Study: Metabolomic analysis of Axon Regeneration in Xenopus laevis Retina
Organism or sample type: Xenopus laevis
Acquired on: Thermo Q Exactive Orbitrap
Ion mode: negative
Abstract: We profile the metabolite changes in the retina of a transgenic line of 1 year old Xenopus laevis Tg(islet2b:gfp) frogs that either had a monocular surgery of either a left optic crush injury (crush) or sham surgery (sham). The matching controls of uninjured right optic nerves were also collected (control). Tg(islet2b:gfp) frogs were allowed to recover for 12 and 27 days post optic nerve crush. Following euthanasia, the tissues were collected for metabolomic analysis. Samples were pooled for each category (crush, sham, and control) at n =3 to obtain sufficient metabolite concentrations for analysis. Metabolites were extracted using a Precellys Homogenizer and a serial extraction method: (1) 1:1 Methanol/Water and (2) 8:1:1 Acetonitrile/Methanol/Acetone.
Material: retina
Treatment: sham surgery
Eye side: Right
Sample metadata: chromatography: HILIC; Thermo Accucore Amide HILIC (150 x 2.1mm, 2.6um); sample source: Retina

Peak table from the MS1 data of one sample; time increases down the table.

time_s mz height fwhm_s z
283 134.894 3.1e5 5 -
283 91.019 3.0e5 6 -
283 162.841 1.8e5 7 -
283 94.010 1.7e5 82 -
283 186.071 1.2e5 20 -
283 195.804 1.1e5 17 -
283 91.080 8.0e4 21 -
283 90.914 7.0e4 8 -
283 635.680 6.6e4 8 -
283 122.024 6.6e4 10 -
284 381.160 1.7e5 6 -
284 222.080 1.4e5 12 -
284 130.014 1.4e5 24 -
284 119.034 1.3e5 32 -
284 199.810 1.2e5 8 -
284 137.090 7.6e4 4 -
285 250.112 2.2e5 8 -
285 176.042 1.9e5 9 -
285 181.837 1.7e5 12 -
285 117.055 1.7e5 49 -
285 238.093 1.4e5 6 -
285 196.842 1.2e5 9 -
285 162.835 8.6e4 8 -
285 288.084 7.5e4 10 -
285 87.720 6.0e4 9 -
287 135.894 2.6e5 3 -
287 159.844 2.4e5 18 -
287 92.927 1.4e5 6 -
287 128.932 9.5e4 23 -
287 90.518 8.0e4 6 -
288 174.045 2.5e5 10 -
288 172.842 1.8e5 24 -
288 124.990 1.6e5 10 -
288 91.491 1.4e5 27 -
288 213.879 1.2e5 25 -
288 150.888 1.1e5 5 -
288 133.013 8.1e4 21 -
289 163.897 2.9e5 14 -
289 91.014 2.7e5 8 -
289 167.836 2.4e5 6 -
289 91.052 1.7e5 7 -
289 173.925 1.6e5 22 -
289 182.022 1.1e5 18 -
289 138.979 4.8e4 6 -
290 154.868 2.9e5 24 -
290 174.839 2.3e5 15 -
290 169.833 1.8e5 14 -
290 90.933 1.4e5 26 -
290 165.894 1.0e5 8 -
290 129.030 7.0e4 15 -
291 90.987 3.1e5 12 -
291 181.889 2.8e5 6 -
291 91.020 2.7e5 8 -
291 142.928 2.5e5 13 -
291 157.862 2.4e5 13 -
291 156.865 1.8e5 13 -
291 87.725 1.5e5 13 -
291 87.728 1.2e5 21 -
291 145.930 6.2e4 5 -
292 91.018 2.9e5 8 -
292 91.014 2.5e5 16 -
292 167.836 2.2e5 18 -
292 87.723 1.2e5 10 -
292 157.050 7.9e4 20 -
292 249.942 7.2e4 8 -
292 126.030 6.4e4 9 -
293 135.029 2.6e5 80 -
293 116.034 2.1e5 58 -
293 91.021 1.6e5 8 -
293 158.081 1.2e5 32 -
293 118.926 1.0e5 18 -
294 140.985 2.7e5 43 -
294 151.873 1.3e5 27 -
294 570.275 1.3e5 15 -
294 150.889 1.0e5 16 -
294 107.022 7.0e4 22 -
295 789.521 1.2e5 14 -
295 94.924 1.1e5 21 -
297 92.927 2.1e5 20 -
297 114.933 1.5e5 14 -
297 789.538 9.7e4 8 -
297 90.518 9.3e4 12 -
297 171.946 7.9e4 21 -
297 128.017 7.3e4 9 -
297 117.918 7.3e4 18 -
297 159.065 5.9e4 21 -
297 173.081 5.4e4 12 -
298 121.013 2.0e5 29 -
298 131.070 6.3e4 13 -
298 83.974 5.3e4 15 -
299 87.729 8.9e4 18 -
299 162.842 6.1e4 13 -
301 103.039 8.1e4 7 -
301 87.729 8.0e4 18 -
303 90.993 3.2e5 6 -
303 87.730 8.4e4 18 -
304 91.025 3.1e5 4 -
304 223.849 2.8e5 12 -
304 117.928 2.6e5 27 -
304 91.018 2.2e5 7 -
304 161.849 1.3e5 9 -
304 153.870 1.2e5 23 -
305 90.987 2.5e5 6 -
305 91.095 9.5e4 10 -
305 90.910 7.8e4 21 -
305 87.730 6.6e4 10 -
305 258.819 5.7e4 20 -
305 157.050 5.0e4 5 -
306 146.921 2.4e5 9 -
306 131.915 1.7e5 15 -
306 130.050 1.3e5 28 -
306 180.892 1.1e5 13 -
306 90.963 9.3e4 23 -
306 164.071 6.1e4 12 -
306 246.093 5.4e4 19 -
307 164.835 2.7e5 9 -
307 171.860 2.3e5 13 -
307 113.925 2.0e5 9 -
307 197.803 2.0e5 12 -
307 318.019 1.7e5 13 -
307 244.096 1.6e5 19 -
307 138.889 1.4e5 23 -
307 133.923 1.3e5 17 -
307 118.923 1.2e5 12 -
307 179.841 1.1e5 13 -
307 158.938 8.8e4 26 -
307 190.921 6.3e4 19 -
307 898.338 5.3e4 10 -
307 879.175 5.2e4 22 -
307 993.495 4.4e4 9 -
307 175.060 3.9e4 8 -
308 129.055 3.0e5 9 -
308 94.924 1.2e5 15 -
308 256.060 8.1e4 9 -
308 962.268 5.7e4 7 -
308 208.934 5.5e4 17 -
311 164.836 2.2e5 7 -
311 165.837 1.3e5 6 -
311 163.846 1.2e5 13 -
311 194.905 1.2e5 25 -
311 142.981 8.1e4 7 -
314 299.866 1.2e5 12 -
315 91.013 2.6e5 9 -
315 203.844 1.8e5 17 -
315 90.980 1.7e5 8 -
315 87.731 9.2e4 36 -
315 233.931 8.0e4 8 -
315 211.831 6.8e4 19 -
315 157.050 5.5e4 12 -
315 161.071 3.5e4 16 -
316 91.018 2.6e5 6 -
316 265.851 1.2e5 9 -
316 267.848 6.9e4 14 -
316 91.032 6.8e4 24 -
316 127.000 4.9e4 14 -
317 192.928 2.8e5 9 -
317 789.578 9.4e4 14 -
317 206.944 7.9e4 12 -
317 91.490 7.4e4 17 -
317 789.594 4.7e4 8 -
318 130.957 2.3e5 6 -
318 540.331 8.1e4 12 -
319 191.855 3.1e5 9 -
319 225.796 1.1e5 6 -
321 90.518 7.6e4 18 -
321 297.959 7.1e4 19 -
321 134.071 3.6e4 9 -
322 137.090 6.5e4 29 -
322 107.022 6.2e4 5 -
322 91.491 5.6e4 9 -
322 131.070 4.4e4 10 -
322 135.920 4.1e4 9 -
323 90.987 2.8e5 5 -
323 203.947 2.6e5 6 -
323 91.019 2.2e5 5 -
323 194.924 1.5e5 14 -
323 566.347 1.5e5 13 -
323 222.830 1.1e5 9 -
323 161.875 1.1e5 5 -
323 150.041 1.1e5 7 -
323 156.056 1.1e5 13 -
323 181.899 1.1e5 15 -
323 91.020 1.0e5 17 -
323 277.131 8.3e4 7 -
323 194.915 7.5e4 13 -
323 91.876 6.7e4 18 -
323 142.896 6.0e4 21 -
323 178.815 5.5e4 6 -
323 151.025 5.1e4 10 -
323 91.037 4.9e4 10 -
323 195.050 4.8e4 16 -
323 90.974 4.6e4 22 -
324 178.977 3.2e5 5 -
324 125.899 3.2e5 9 -
324 612.331 3.1e5 13 1
324 126.880 3.0e5 5 -
324 197.889 2.9e5 3 -
324 209.068 2.8e5 5 -
324 179.902 2.7e5 13 -
324 182.896 2.7e5 6 -
324 125.898 2.3e5 5 -
324 157.872 2.2e5 5 -
324 159.878 2.0e5 5 -
324 128.877 1.9e5 4 -
324 336.078 1.9e5 4 -
324 148.006 1.9e5 5 -
324 231.932 1.8e5 7 -
324 265.148 1.6e5 4 -
324 260.141 1.5e5 5 -
324 232.109 1.5e5 7 -
324 96.959 1.4e5 8 -
324 168.875 1.4e5 5 -
324 223.798 1.4e5 8 -
324 174.864 1.3e5 4 -
324 157.870 1.3e5 6 -
324 135.970 1.2e5 6 -
324 169.873 1.1e5 15 -
324 171.870 1.0e5 7 -
324 274.890 9.8e4 10 -
324 144.942 9.6e4 13 -
324 248.973 9.5e4 5 -
324 421.227 9.4e4 9 -
324 87.731 9.3e4 12 -
324 87.734 8.7e4 15 -
324 789.558 8.6e4 13 -
324 262.976 8.4e4 4 -
324 114.989 7.7e4 27 -
324 194.988 7.4e4 17 -
324 129.975 6.1e4 10 -
325 159.844 1.0e5 8 -
325 87.731 7.1e4 7 -
325 103.039 6.7e4 17 -
326 87.732 8.4e4 22 -
327 91.026 1.9e5 5 -
328 108.901 1.7e5 13 -
328 144.922 1.1e5 3 -
328 194.066 4.1e4 6 -
328 83.024 3.0e4 8 -
329 244.096 1.1e5 8 -
329 182.022 6.9e4 10 -
329 242.052 5.8e4 9 -
329 161.071 3.4e4 8 -
329 131.070 3.2e4 6 -
330 135.029 2.5e5 6 -
330 214.919 5.0e4 8 -
332 134.894 2.9e5 3 -
332 130.086 6.5e4 5 -
333 187.941 1.7e5 5 -
334 116.920 3.1e5 4 -
334 244.969 2.5e5 4 -
334 179.892 2.4e5 4 -
334 196.947 2.4e5 6 -
334 245.948 2.4e5 4 -
334 293.050 2.4e5 4 -
334 146.921 2.3e5 4 -
334 117.928 2.2e5 4 -
334 269.088 2.2e5 6 -
334 266.089 2.0e5 6 -
334 192.051 2.0e5 8 -
334 217.030 2.0e5 4 -
334 143.034 1.9e5 4 -
334 291.052 1.9e5 3 -
334 142.974 1.6e5 4 -
334 254.125 1.6e5 7 -
334 104.953 1.6e5 4 -
334 201.957 1.5e5 3 -
334 202.892 1.5e5 10 -
334 158.939 1.4e5 5 -
334 160.918 1.4e5 4 -
334 241.974 1.4e5 4 -
334 173.926 1.4e5 3 -
334 120.928 1.3e5 4 -
334 113.925 1.3e5 5 -
334 132.915 1.3e5 5 -
334 321.211 1.3e5 6 -
334 193.926 1.2e5 7 -
334 142.981 1.1e5 10 -
334 285.032 9.2e4 6 -
334 117.918 9.1e4 5 -
334 262.120 9.1e4 6 -
334 256.060 8.7e4 6 -
334 186.918 8.4e4 9 -
334 180.973 8.3e4 5 -
334 263.018 7.6e4 8 -
334 135.030 7.5e4 5 -
334 206.013 7.3e4 6 -
334 218.963 7.1e4 5 -
334 127.000 7.0e4 6 -
334 296.883 7.0e4 8 -
334 192.863 6.7e4 10 -
334 280.909 6.7e4 9 -
334 190.921 6.6e4 7 -
334 181.889 6.5e4 5 -
334 112.895 6.4e4 6 -
334 136.107 6.2e4 10 -
334 245.967 5.9e4 4 -
334 286.854 5.7e4 7 -
334 194.906 5.6e4 4 -
334 129.920 5.3e4 5 -
334 293.176 5.3e4 7 -
334 204.889 5.2e4 5 -
334 270.880 4.9e4 4 -
334 165.022 3.8e4 9 -
334 188.942 2.7e4 4 -
338 132.922 3.0e5 3 -
338 131.915 2.5e5 4 -
338 188.949 7.2e4 4 -
338 132.899 4.4e4 4 -
338 118.923 3.7e4 4 -
338 789.518 1.3e4 4 -
338 87.727 9.5e3 5 -
342 102.956 1.4e5 4 -
342 130.957 8.3e4 4 -
342 104.953 5.6e4 4 -
344 142.928 2.2e5 5 -
344 187.941 2.2e5 3 1
344 188.949 1.3e5 4 -
344 232.109 5.7e4 5 -
344 318.019 5.0e4 6 -
344 246.125 4.9e4 3 -
344 137.891 4.6e4 5 -
344 100.932 4.6e4 6 -
344 264.136 4.5e4 4 -
344 117.918 4.2e4 5 -
344 260.141 3.9e4 6 -
344 121.013 2.8e4 5 -
344 162.982 2.8e4 6 -
344 236.033 2.3e4 8 -
344 125.899 2.2e4 6 -
344 236.078 2.0e4 6 -
344 307.991 1.9e4 7 -
344 381.161 1.7e4 8 -
344 219.091 1.6e4 9 -
344 107.022 1.4e4 5 -
344 130.014 1.3e4 6 -
344 391.189 1.3e4 7 -
344 209.061 1.2e4 7 -
344 789.492 1.2e4 10 -
344 230.013 1.2e4 7 -
344 87.727 9.7e3 8 -
344 328.128 7.4e3 8 -
345 269.088 3.1e5 4 1
345 130.957 2.7e5 3 -
345 241.974 2.6e5 4 1
345 135.029 2.5e5 5 1
345 173.085 2.5e5 4 1
345 145.931 2.5e5 4 -
345 127.000 2.3e5 4 -
345 221.053 2.0e5 4 -
345 191.995 2.0e5 5 -
345 189.921 2.0e5 4 -
345 104.953 1.9e5 4 -
345 116.920 1.9e5 4 -
345 248.961 1.9e5 5 -
345 264.935 1.7e5 4 -
345 120.927 1.6e5 4 -
345 245.948 1.4e5 4 -
345 286.081 1.3e5 6 1
345 170.944 1.3e5 5 -
345 254.125 1.3e5 4 1
345 174.956 1.3e5 4 -
345 159.946 1.2e5 4 -
345 100.925 1.2e5 4 -
345 262.120 1.2e5 4 1
345 185.076 1.1e5 4 -
345 132.915 1.1e5 3 -
345 293.050 1.1e5 4 -
345 158.990 1.1e5 6 -
345 119.034 1.1e5 4 -
345 291.052 1.1e5 4 -
345 156.056 9.9e4 4 -
345 117.928 9.8e4 3 -
345 186.918 9.1e4 4 -
345 161.045 9.0e4 4 -
345 229.953 8.9e4 4 -
345 266.089 8.6e4 5 -
345 118.923 8.6e4 4 -
345 129.962 8.4e4 4 -
345 189.931 8.4e4 4 -
345 128.034 8.3e4 4 -
345 148.007 8.1e4 4 -
345 280.909 7.9e4 4 -
345 140.985 7.9e4 4 -
345 254.906 7.8e4 4 -
345 201.957 7.8e4 4 -
345 155.951 7.8e4 4 -
345 142.981 7.7e4 4 -
345 238.932 7.6e4 5 -
345 113.925 7.4e4 4 -
345 193.926 7.3e4 4 -
345 192.051 7.0e4 5 -
345 255.073 6.7e4 4 -
345 129.920 6.1e4 5 -
345 173.926 6.1e4 4 -
345 172.985 5.9e4 4 -
345 206.013 5.8e4 3 -
345 192.929 5.8e4 4 -
345 275.109 5.7e4 4 -
345 181.966 5.6e4 4 -
345 212.979 5.6e4 5 -
